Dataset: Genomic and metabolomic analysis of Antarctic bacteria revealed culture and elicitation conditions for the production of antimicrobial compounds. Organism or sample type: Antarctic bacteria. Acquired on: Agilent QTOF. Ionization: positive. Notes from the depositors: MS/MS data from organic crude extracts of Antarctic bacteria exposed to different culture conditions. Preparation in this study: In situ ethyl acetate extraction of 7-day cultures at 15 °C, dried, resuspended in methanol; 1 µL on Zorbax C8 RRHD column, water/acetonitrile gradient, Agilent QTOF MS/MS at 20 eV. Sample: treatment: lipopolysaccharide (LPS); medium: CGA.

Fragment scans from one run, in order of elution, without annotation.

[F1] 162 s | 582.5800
57.063:100 58.069:6 67.046:5 70.057:40 71.077:24 85.092:11 88.065:53 102.080:8 106.073:6 311.258:8

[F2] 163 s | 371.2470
157.086:19 158.092:10 167.070:4 182.093:10 184.111:20 198.127:12 325.166:11 339.184:100 340.187:30 341.191:5

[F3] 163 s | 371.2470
156.077:3 157.087:9 158.093:8 182.095:7 184.110:14 325.167:7 326.172:3 339.184:100 340.188:27 341.198:3

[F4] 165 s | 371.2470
157.087:14 158.095:5 171.099:2 182.094:8 184.112:6 299.148:2 325.168:8 326.171:3 339.185:100 340.189:20

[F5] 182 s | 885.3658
83.064:8 91.070:50 92.073:2 119.108:100 120.110:13 377.118:3

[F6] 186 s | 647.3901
57.031:20 69.032:100 91.056:80 105.069:58 106.067:35 137.075:29 189.126:41 209.118:16 301.164:36 331.325:22

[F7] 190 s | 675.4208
69.031:13 88.071:23 119.086:24 127.036:25 132.079:61 174.126:100 195.056:14 210.124:14 233.100:29 335.170:18

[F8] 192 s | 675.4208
57.068:31 69.030:12 69.068:31 99.020:60 111.038:29 118.061:12 174.128:77 195.082:24 198.120:100 411.263:18
